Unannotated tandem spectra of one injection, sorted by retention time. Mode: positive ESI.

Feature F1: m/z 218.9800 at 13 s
84.0808/2 84.9598/1 134.9988/4 153.0093/2 162.9938/4 172.9781/3 190.9886/23 191.9896/2 200.9728/16 201.9737/1 218.9837/100

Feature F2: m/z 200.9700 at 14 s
84.9598/4 134.9988/26 153.0094/11 162.9938/26 172.9780/12 190.9886/100 191.9896/7 200.9728/23

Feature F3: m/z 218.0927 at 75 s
70.0655/12 72.0810/13 84.0811/9 107.0495/9 120.0808/10 148.0761/13 218.0933/100

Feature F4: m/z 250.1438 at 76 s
113.8450/9 121.0762/8 233.0926/17 250.1428/100

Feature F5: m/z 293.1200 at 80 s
62.9477/62 70.0653/71 84.0808/82 86.0969/67 90.9194/54 122.0953/68 128.1201/57 207.1124/100 247.1095/91 279.2390/61

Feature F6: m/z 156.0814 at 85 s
72.0812/4 84.9571/4 110.0715/51 129.0699/46 156.0811/100

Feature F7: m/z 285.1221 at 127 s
70.0656/8 72.0812/6 84.0810/10 86.0968/10 134.0963/5 171.0915/6 188.0681/17 214.0984/6 240.3023/5 285.1235/100

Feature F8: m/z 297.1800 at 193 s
84.0812/42 86.0965/47 105.0698/40 124.0760/41 133.0646/32 195.1948/31 197.0936/26 219.7490/29 249.9071/29 251.1793/100

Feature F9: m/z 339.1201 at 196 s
81.0698/2 84.0811/3 95.0859/2 189.1379/2 207.9096/2 321.1674/3 327.9660/2 339.1207/100

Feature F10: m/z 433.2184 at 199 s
55.9331/5 70.0654/17 81.0700/8 84.0809/14 86.0967/13 110.0723/7 299.1919/7 415.2117/9 415.3145/9 433.2183/100

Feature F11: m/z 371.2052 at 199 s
76.8953/3 88.1067/3 353.1942/6 371.2042/100

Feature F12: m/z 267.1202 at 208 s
79.0545/4 81.0699/4 81.9733/3 84.0808/4 133.0650/4 143.0853/5 159.1172/4 249.1646/5 267.1209/100

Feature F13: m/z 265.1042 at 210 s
67.0547/6 68.9601/5 81.0699/7 84.0807/10 87.9328/5 93.0702/8 95.0853/9 119.0856/7 120.0809/10 124.8673/6 132.9065/5 135.0630/5 146.0149/7 174.0270/5 201.0925/7 247.1690/7 265.1039/100

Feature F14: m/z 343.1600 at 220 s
61.9468/3 70.0655/3 74.9054/3 84.0808/3 95.0855/4 116.9950/3 161.9978/3 195.0672/5 269.8405/4 272.7996/4 296.1246/3 343.1634/100

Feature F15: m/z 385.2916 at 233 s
52.9006/2 72.0810/2 86.0962/3 94.9610/2 95.0854/5 100.0508/3 199.1502/3 200.2329/3 256.0435/3 260.0898/3 367.2259/5 385.2927/100

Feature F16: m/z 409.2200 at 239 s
81.0698/6 93.0693/6 95.0854/12 107.0857/8 112.0866/7 119.0859/7 121.1006/8 123.1176/9 133.1008/8 159.1177/13 266.7794/6 289.8760/7 391.2087/10 409.2166/100

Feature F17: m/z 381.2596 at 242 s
55.0547/4 67.0546/4 72.0810/8 86.0967/4 92.0634/4 93.0698/7 116.8391/4 161.1332/6 201.9877/4 381.2625/100

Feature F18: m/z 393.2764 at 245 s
51.9213/19 54.0279/19 70.0654/53 88.0761/30 95.0494/34 95.0850/22 105.0694/27 109.1009/28 117.0695/22 119.1476/21 161.1310/22 192.9328/24 374.3553/29 393.2765/100

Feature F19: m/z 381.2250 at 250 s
72.0811/7 95.0848/3 149.0953/4 381.2244/100

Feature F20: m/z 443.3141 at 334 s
67.0546/7 69.0705/6 81.0701/8 95.0855/14 109.1010/9 121.1017/8 133.1013/13 145.1006/7 149.0961/6 151.0752/11 159.1172/7 161.1326/8 191.1059/9 193.1616/6 227.1779/6 235.1007/7 425.3437/13 443.3127/100

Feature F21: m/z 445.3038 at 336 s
85.0285/15 101.9866/2 337.8119/3 425.9173/3 445.3037/100

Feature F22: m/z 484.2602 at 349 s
67.0312/3 127.8610/4 140.0933/3 484.2599/100

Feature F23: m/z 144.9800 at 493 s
62.9295/16 103.9556/15 121.9662/100

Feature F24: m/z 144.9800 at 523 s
62.9294/18 103.9555/13 121.9661/100

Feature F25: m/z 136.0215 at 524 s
80.0502/2 94.8994/2 109.0758/4 118.0655/2 136.0216/100

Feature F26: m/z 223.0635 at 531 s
54.1925/46 54.6735/56 58.5329/63 76.2970/62 116.1236/66 223.0636/100

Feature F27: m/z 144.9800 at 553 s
62.9295/19 103.9555/13 121.9662/100

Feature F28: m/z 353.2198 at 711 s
124.0873/22 148.0871/17 230.1400/100

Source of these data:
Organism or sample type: Mus musculus
MS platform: Q Exactive
Setting: normal light:dark cycle
Social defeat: SHC
Method: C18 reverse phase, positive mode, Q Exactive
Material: feces
Strain: C57BL/6N
Treatment: vehicle (borate-buffered saline)
Latitude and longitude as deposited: 40.10 N, 107.25 W
Time: day -1
Study: ONR Primary - Stool
MassIVE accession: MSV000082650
